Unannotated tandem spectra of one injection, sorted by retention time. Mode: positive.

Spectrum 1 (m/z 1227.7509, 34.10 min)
strong (>30%): 900.6660 1042.6797 1098.6849 1154.7218 1209.7756
medium (5-30%): 844.7100 986.6612 1006.7878 1024.7321 1041.6223 1097.8488 1154.0927 1164.7710 1210.7666

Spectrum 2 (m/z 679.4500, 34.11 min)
strong (>30%): 184.0731
medium (5-30%): 185.0767 493.2494 511.2596 549.3123 605.3749
weak (<5%): 186.0773 483.2676 495.2674 567.3232

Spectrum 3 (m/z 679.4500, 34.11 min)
strong (>30%): 184.0151 623.4106 661.4715
medium (5-30%): 185.0233 567.3416 595.4039 605.3988 607.4960
weak (<5%): 185.9973 551.3322

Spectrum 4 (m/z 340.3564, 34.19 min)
strong (>30%): 247.1905 265.2124 304.2492 322.2887
medium (5-30%): 95.0687 109.0844 121.0460 135.0395 149.1041 266.1819 283.1509 284.1477 321.2531 323.2762

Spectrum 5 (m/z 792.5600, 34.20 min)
strong (>30%): 184.0218 607.5825
medium (5-30%): 605.5831 606.5879 651.5656 774.6490
weak (<5%): 401.2599

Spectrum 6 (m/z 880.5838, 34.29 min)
strong (>30%): 183.9995 556.5458
medium (5-30%): 538.6280 681.6703 695.6367 718.6113 793.6235 821.6308 862.6589
weak (<5%): 570.2695 578.6531 605.6892 606.5184 863.8124

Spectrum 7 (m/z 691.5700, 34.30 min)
strong (>30%): 184.0730
medium (5-30%): 185.0767 186.0775

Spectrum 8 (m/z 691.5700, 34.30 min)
strong (>30%): 184.0270 185.0300
medium (5-30%): 186.0365 673.5865
weak (<5%): 550.5941 635.3618

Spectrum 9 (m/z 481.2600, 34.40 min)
strong (>30%): 425.2394 445.2682
medium (5-30%): 369.1359 424.2965 463.3543
weak (<5%): 287.1332 340.2618 368.1687 446.2774 462.5622

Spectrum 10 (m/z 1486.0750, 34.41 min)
strong (>30%): 730.5608 756.5692
medium (5-30%): 744.5726 770.6944 1427.1102
weak (<5%): 705.5248 706.6132 731.5596 757.3445 780.6571 781.6920 782.7369 913.7111 939.6802

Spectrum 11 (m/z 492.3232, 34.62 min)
strong (>30%): 436.3393 474.4288
medium (5-30%): 109.1009 184.0728 236.2377 244.2635 254.2843 264.2672 270.2752 304.2884 362.1590 380.1717 435.3366 436.2294

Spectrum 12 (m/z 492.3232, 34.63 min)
strong (>30%): 474.3395 475.3077
medium (5-30%): 435.2592 436.2576
weak (<5%): 254.1923 418.4371 419.3669 437.2908 483.0965 483.8306

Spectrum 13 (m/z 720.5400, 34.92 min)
strong (>30%): 184.0021
medium (5-30%): 184.9958 186.0041 362.1913 702.5289
weak (<5%): 359.2251 596.4852

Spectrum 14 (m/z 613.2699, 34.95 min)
strong (>30%): 239.1785 557.3557 596.3124
medium (5-30%): 327.2742 339.9448 501.2882 556.3978 594.7181 595.6512
weak (<5%): 269.1996 356.1629 358.1127 542.5680 557.9568

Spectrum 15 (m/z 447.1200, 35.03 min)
strong (>30%): 149.0447 343.0155 361.0255 409.3064
medium (5-30%): 91.0575 151.0415 167.0550 225.0437 326.9846 341.0173 342.0167 359.0284 360.0283 410.3101

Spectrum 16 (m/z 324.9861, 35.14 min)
strong (>30%): 269.2263 283.2787 307.3582
medium (5-30%): 75.0600 163.0486 189.1945 213.1793 251.2302 255.2020 275.3411 281.1429 293.2862 306.3553 308.3380

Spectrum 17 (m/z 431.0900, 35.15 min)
strong (>30%): 343.0148 361.0252
medium (5-30%): 91.0573 149.0446 151.0413 167.0551 326.9821 341.0168 342.0184 359.0273 360.0280 431.0866
weak (<5%): 225.0428 344.9937

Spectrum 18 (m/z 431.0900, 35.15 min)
strong (>30%): 343.0063
medium (5-30%): 341.0013 342.0098 360.9998

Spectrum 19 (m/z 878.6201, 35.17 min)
strong (>30%): 184.0730
medium (5-30%): 146.9813 695.4990
weak (<5%): 140.8269 177.8105 362.9600 420.6753 428.7950 577.5167 579.5255 628.1727 710.3146 744.8981 803.0214

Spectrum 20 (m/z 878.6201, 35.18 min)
strong (>30%): 819.5464 860.6385
medium (5-30%): 536.5466 554.5437 577.6295 578.5825 579.5346 605.5865 695.5364 861.6350
weak (<5%): 183.9958 679.6656 742.5674 820.6847

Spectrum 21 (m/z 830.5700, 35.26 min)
strong (>30%): 183.9993 770.5215
medium (5-30%): 631.6047 645.5935 646.5204 771.5218 812.6420
weak (<5%): 184.8877 647.4984 769.5162 811.6830

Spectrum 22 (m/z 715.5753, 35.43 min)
strong (>30%): 184.0293 574.5018
medium (5-30%): 573.5567 697.5820
weak (<5%): 575.2152 656.4761

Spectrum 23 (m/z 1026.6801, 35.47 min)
strong (>30%): 1008.8055
medium (5-30%): 520.4777 521.6188 522.5505 540.5913 864.7130 1009.7195
weak (<5%): 390.2370 523.3842 539.6277 702.7244 792.6030 846.0303 999.9297

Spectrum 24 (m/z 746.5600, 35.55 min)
strong (>30%): 184.0086 388.2498
medium (5-30%): 184.9936 186.0027 359.2272 362.1978 386.2241 605.5576 728.5389
weak (<5%): 361.2898 408.2719 622.4967

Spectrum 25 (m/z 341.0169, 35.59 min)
strong (>30%): 285.2100 324.9520 325.9400
medium (5-30%): 95.0636 97.1361 109.0731 123.0637 248.2328 249.2346 267.2462 284.2251 305.3405 322.2190 323.2533

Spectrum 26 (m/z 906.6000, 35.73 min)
strong (>30%): 607.7550 646.6477 819.2720 847.4351 888.6516 889.8597
medium (5-30%): 184.0279 282.9901 606.7167 624.6270 721.0921 721.6992 766.4915 860.7506

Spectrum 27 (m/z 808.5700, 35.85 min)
strong (>30%): 184.0159
medium (5-30%): 185.0137 186.0020 537.3738 621.4645 650.4872
weak (<5%): 648.4409 649.4601 666.4747 762.6785 790.4398

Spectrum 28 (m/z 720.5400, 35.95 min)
strong (>30%): 184.0009 336.2043 385.2685
medium (5-30%): 185.0018 185.9972 362.2151 364.2473 702.5172
weak (<5%): 238.1746 359.2080 360.2208 579.5076 596.5840

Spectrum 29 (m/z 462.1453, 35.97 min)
strong (>30%): 109.0984 139.8935 207.8428 221.1546 277.8203 292.1498 311.7775 341.0149 359.0262 388.7784 388.8036 390.8453

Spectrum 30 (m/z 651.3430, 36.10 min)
strong (>30%): 295.2420 321.9806 634.2124
medium (5-30%): 183.9982 277.2141 341.2882 595.4148 632.6362
weak (<5%): 357.0547 367.2199 594.4242

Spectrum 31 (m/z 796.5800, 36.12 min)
strong (>30%): 184.0011
medium (5-30%): 184.9935 185.9871 655.5842 778.6693
weak (<5%): 392.2995 405.3553 436.3315 459.2476 523.4824 611.5897 737.5244 779.5540

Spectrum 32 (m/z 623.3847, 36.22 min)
strong (>30%): 511.2603 567.3226
medium (5-30%): 455.1974 623.3834
weak (<5%): 95.0855 104.1069 184.0732

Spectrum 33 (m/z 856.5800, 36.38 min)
strong (>30%): 184.0130
medium (5-30%): 657.6678 671.6438 769.6041 796.5449 797.5508 838.6581
weak (<5%): 672.5080 673.5545 770.5215 776.4331

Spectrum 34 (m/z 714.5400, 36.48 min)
strong (>30%): 184.0110 573.5110
medium (5-30%): 655.4730
weak (<5%): 502.3380

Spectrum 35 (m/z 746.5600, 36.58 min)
strong (>30%): 184.0275 362.2410
medium (5-30%): 185.0199 186.0253 385.2682 388.2571 605.5604 728.5421
weak (<5%): 359.2353 386.2362

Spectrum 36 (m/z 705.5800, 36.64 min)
strong (>30%): 184.0730
medium (5-30%): 185.0767 186.0774

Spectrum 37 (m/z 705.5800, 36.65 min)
strong (>30%): 184.0250 185.0339
medium (5-30%): 185.9935 687.5900

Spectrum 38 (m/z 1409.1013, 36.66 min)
strong (>30%): 703.6135 706.5717 889.6642
medium (5-30%): 704.5947 705.6533 720.5502 888.9750
weak (<5%): 685.5835 717.6340 886.7485 887.7882

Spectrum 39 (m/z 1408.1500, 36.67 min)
strong (>30%): 703.5995 704.6210 705.5916 887.7139 888.7014
medium (5-30%): 886.6737
weak (<5%): 687.7213 717.6627 718.5798 719.6172

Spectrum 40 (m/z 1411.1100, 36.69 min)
strong (>30%): 703.5707 704.5920 705.6578 706.5560 707.5462 708.5526 889.6260 890.6302 891.6259
medium (5-30%): 721.5804
weak (<5%): 717.7438 718.5967 720.5692 722.5240

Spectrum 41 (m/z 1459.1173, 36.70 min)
strong (>30%): 703.6151 756.5912 939.6661
medium (5-30%): 770.5771
weak (<5%): 717.7002

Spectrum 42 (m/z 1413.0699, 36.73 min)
strong (>30%): 706.5811 707.5806
medium (5-30%): 708.5857 720.5931 721.6079 890.6656
weak (<5%): 705.6674 709.6332 889.6266 891.6920 892.6804 893.7888 1354.0636

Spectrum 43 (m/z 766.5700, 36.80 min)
strong (>30%): 184.0168 625.5208
medium (5-30%): 623.5168 624.5549 707.5777
weak (<5%): 184.8656 626.1366

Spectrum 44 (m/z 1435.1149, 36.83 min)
strong (>30%): 703.6118 732.5765 915.6735
medium (5-30%): 704.5929 731.6514 746.6776 914.7686
weak (<5%): 685.6836 717.7522 730.6097 733.3394 856.6398 913.7833 916.4231

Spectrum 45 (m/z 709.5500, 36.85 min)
strong (>30%): 184.0111 185.0070 186.0027
medium (5-30%): 187.0083

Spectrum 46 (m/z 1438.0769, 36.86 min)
strong (>30%): 706.5850 732.5780
medium (5-30%): 705.7020 707.5347 720.5891 733.5596 734.6341 746.6115 889.6582 915.6628 917.6575 1379.1494
weak (<5%): 735.5997 916.6575

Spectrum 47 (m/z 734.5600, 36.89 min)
strong (>30%): 184.0026
medium (5-30%): 184.9861 185.9841 376.2255

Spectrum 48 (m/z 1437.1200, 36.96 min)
strong (>30%): 703.5934 704.5980 705.5760 732.6345 733.5905 734.5630 915.6462 916.6667 917.7063
medium (5-30%): 706.6248 707.5689 730.5581 731.5546 747.6882

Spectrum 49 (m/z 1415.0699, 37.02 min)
strong (>30%): 706.5880 707.5757 708.5709 709.5638
medium (5-30%): 721.5892 722.5865 723.6288 891.6630 892.6704 1356.0341
weak (<5%): 720.6514 890.6229

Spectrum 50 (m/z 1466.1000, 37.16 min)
strong (>30%): 732.6121 733.6186 734.6217
medium (5-30%): 706.6122 746.6199 747.6345 748.7146 760.6124 916.6929 1407.0549
weak (<5%): 707.6980 759.6863 915.7672 917.7557

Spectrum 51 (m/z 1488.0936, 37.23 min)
strong (>30%): 706.5857 732.6176 756.5818 782.6130
medium (5-30%): 720.6983 746.6750 770.6442 781.7014 784.7039 796.6130 965.7822 966.8604 968.7786 1429.1635

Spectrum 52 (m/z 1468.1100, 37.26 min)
strong (>30%): 703.5884 704.5968 733.5878 734.5860 735.5822 764.6360 765.5831 947.6426 948.6641
medium (5-30%): 732.5599 736.6005 748.6008 749.6849 761.6179

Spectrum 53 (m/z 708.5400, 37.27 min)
strong (>30%): 184.0730
medium (5-30%): 185.0767 186.0775

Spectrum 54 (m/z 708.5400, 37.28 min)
strong (>30%): 184.0448 185.0421
medium (5-30%): 186.0585

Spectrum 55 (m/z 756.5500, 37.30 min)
strong (>30%): 184.0075
medium (5-30%): 696.5217 697.5140
weak (<5%): 572.4948 573.4946

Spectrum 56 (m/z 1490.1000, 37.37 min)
strong (>30%): 732.5942 758.6166
medium (5-30%): 733.6331 746.6237 757.6122 772.6256 915.6385 941.6923 1431.1212
weak (<5%): 706.6030 734.5929 756.6211 783.6492 784.6392

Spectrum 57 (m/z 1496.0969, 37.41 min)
strong (>30%): 732.5917 764.6180
medium (5-30%): 746.6771 778.6237 790.5869 915.7174 1437.1317
weak (<5%): 706.6289 947.6543

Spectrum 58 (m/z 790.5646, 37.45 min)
strong (>30%): 183.9976 605.5705
medium (5-30%): 649.5367
weak (<5%): 524.2973

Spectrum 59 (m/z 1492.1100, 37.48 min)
strong (>30%): 732.5939 733.5969 734.6089 758.6014 759.6088 760.6321
medium (5-30%): 746.6562 747.6274 748.5624 772.5330 773.6786 774.6307 916.7528 1433.2067

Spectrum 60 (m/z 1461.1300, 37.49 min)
strong (>30%): 703.5908 758.6186 941.6641
medium (5-30%): 729.5836 732.6213 772.6069 915.6639
weak (<5%): 717.6539 728.5923 754.6137 755.6596 757.6566 861.7009

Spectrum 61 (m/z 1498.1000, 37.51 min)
strong (>30%): 732.5969 733.6019 734.6058 764.6022 765.5962 766.6060
medium (5-30%): 746.6433 747.6816 778.5944 779.7203 780.6958 792.6522 949.7179 1439.1907

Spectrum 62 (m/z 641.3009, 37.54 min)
strong (>30%): 267.2113 584.3467 624.2236
medium (5-30%): 339.9681 583.3789 585.3499
weak (<5%): 249.2047 419.2169 420.2289 476.3195 528.2958 622.8683

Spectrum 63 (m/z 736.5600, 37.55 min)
strong (>30%): 184.0730 185.0766 186.0774
medium (5-30%): 187.0812

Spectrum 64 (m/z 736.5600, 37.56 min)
strong (>30%): 184.0134 185.0284 186.0320
medium (5-30%): 187.0386 595.4062
weak (<5%): 187.9974 677.4626 718.5342

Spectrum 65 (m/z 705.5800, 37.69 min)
strong (>30%): 184.0731
medium (5-30%): 185.0767 186.0776
weak (<5%): 255.1732 264.3318 295.0493 366.7939

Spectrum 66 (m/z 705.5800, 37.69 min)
strong (>30%): 184.0197 184.9954
medium (5-30%): 185.9865 687.6304

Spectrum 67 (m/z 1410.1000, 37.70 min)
strong (>30%): 678.5611 703.5857 704.6244 706.5465 707.5520 732.6587 889.6234 890.6965
medium (5-30%): 692.6251 720.6823 721.6561 746.5687 915.6455 1351.0741

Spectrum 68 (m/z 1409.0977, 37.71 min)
strong (>30%): 703.6147 706.5784 889.6288
medium (5-30%): 720.6083
weak (<5%): 676.6075 677.6272 685.6956 704.6742 705.6556 707.3715 717.7056 732.6238 733.6576 887.7197

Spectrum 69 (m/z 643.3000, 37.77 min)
strong (>30%): 267.2596 626.2487
medium (5-30%): 268.2288 269.2446 341.9796
weak (<5%): 340.1092 341.0466 624.7861

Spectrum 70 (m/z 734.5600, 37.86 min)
strong (>30%): 184.0471
medium (5-30%): 185.0297 186.0411

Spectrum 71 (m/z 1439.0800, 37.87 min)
strong (>30%): 706.5563 707.5765 732.6050 733.6051
medium (5-30%): 720.5756 721.6885 746.7457 747.7062 890.6914 916.7772 1380.1798
weak (<5%): 734.7407 889.7238 915.6996

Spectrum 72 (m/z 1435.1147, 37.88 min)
strong (>30%): 703.6244 732.6201 915.6848
medium (5-30%): 746.7015
weak (<5%): 717.6951 835.7482 916.7205

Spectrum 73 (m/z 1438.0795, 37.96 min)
strong (>30%): 706.5594 732.6005
medium (5-30%): 720.5828 746.6291 915.7618
weak (<5%): 704.7535 733.6095 734.6494 889.6578 917.7080 1379.1576

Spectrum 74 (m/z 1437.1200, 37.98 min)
strong (>30%): 703.7396 704.7516 705.7136 732.6476 733.6115 734.6782 915.7362 916.7390 917.7655
medium (5-30%): 678.6572 679.6589 747.7299 759.6360 1378.2911

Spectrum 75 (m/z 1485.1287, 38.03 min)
strong (>30%): 703.6046 782.6119 965.6770
medium (5-30%): 796.6257
weak (<5%): 685.6335 717.5614 732.6320 733.7057 752.7017 753.6763 783.5723 966.5977 1426.0699

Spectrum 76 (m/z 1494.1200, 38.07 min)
strong (>30%): 732.7104 733.6921 734.6311 735.6787 758.7137 759.6747 760.6548 761.6924 762.7092
medium (5-30%): 736.6364 747.6344 749.6675 774.8405 775.7012

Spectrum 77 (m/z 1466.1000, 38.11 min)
strong (>30%): 732.5721 733.5696 734.5858
medium (5-30%): 746.5879 747.6180 748.6141 916.7418 1407.0508
weak (<5%): 706.5786 707.6085 708.6256 758.5747 759.5912 917.7166

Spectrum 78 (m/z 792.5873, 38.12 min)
strong (>30%): 184.0339
medium (5-30%): 607.5953 651.5883
weak (<5%): 185.0094 650.5665

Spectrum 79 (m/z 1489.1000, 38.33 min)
strong (>30%): 706.5686 707.5857 782.6225 783.6136
medium (5-30%): 720.5761 721.6599 756.6280 757.5724 796.6705 797.6064 966.6986 1430.1067
weak (<5%): 733.6483 965.6489

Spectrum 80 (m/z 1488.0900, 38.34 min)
strong (>30%): 706.5914 782.6071
medium (5-30%): 720.5981 732.5520 756.6002 783.5578 796.6595 965.7185 1429.2379
weak (<5%): 705.6842 758.6463 784.6165 889.7449 966.7029

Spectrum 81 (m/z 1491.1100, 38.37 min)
strong (>30%): 732.5966 733.6200 758.6206 759.6238
medium (5-30%): 746.6230 747.6036 772.6443 773.6450 942.7935 1432.1556
weak (<5%): 915.6416 916.6274 941.8658

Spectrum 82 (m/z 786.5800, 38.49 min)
strong (>30%): 184.0732
medium (5-30%): 185.0769 186.0776
weak (<5%): 124.9999 187.0810 645.4846

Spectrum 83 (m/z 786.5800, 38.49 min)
strong (>30%): 184.0358
medium (5-30%): 185.0266 186.0365 645.5496 743.5573
weak (<5%): 187.0827 727.5642

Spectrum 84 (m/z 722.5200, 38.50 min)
strong (>30%): 184.0730
medium (5-30%): 185.0766 186.0776 361.2720
weak (<5%): 146.9815 359.2567 362.2442 364.2588

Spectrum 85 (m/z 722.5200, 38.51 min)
strong (>30%): 184.0273 361.2682 362.2334 364.2698
medium (5-30%): 185.0087 186.0557 359.2693 598.5454 704.5607
weak (<5%): 336.2896 387.3140 581.5056 705.5150

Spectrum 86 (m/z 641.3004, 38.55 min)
strong (>30%): 267.2420 624.1945
medium (5-30%): 339.9813
weak (<5%): 249.1885

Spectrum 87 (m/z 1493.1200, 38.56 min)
strong (>30%): 732.5931 733.5886 734.6041 735.6718 758.5940 759.6167 760.6339 761.6201
medium (5-30%): 747.6760 748.6572 772.7697 773.6895 774.7194 1434.1704

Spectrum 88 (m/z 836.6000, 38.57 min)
strong (>30%): 184.0012
medium (5-30%): 184.9922 651.5595
weak (<5%): 185.9899

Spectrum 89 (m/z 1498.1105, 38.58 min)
strong (>30%): 732.6017 766.5969
medium (5-30%): 740.6412 746.5824 758.7005 780.5977 792.6669 915.6807 1439.0667
weak (<5%): 706.5934 716.5640 767.2415 782.7921 949.6970

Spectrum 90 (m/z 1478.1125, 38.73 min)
strong (>30%): 720.5599 758.5962
medium (5-30%): 732.5952 734.6151 746.6262 772.6017 941.6605 1419.0364
weak (<5%): 759.5735 760.6874 903.7375

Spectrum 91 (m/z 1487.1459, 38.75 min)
strong (>30%): 705.6573 782.6273 965.7112
medium (5-30%): 703.6017 729.6514 758.5976 783.5948 784.6606 796.6646 966.6558 967.6871
weak (<5%): 704.6542 728.6143 941.7064

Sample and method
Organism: Homo sapiens
Mass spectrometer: LTQ Orbitrap Velos
Preparation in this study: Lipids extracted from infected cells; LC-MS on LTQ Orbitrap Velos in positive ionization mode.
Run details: material: cells; method: lipidomics, positive ionization, LTQ Orbitrap Velos; dose: MOI 5; time: 0 h post-infection; treatment: icSARS-CoV delta ORF6 mutant infection; strain: 2B4
Study: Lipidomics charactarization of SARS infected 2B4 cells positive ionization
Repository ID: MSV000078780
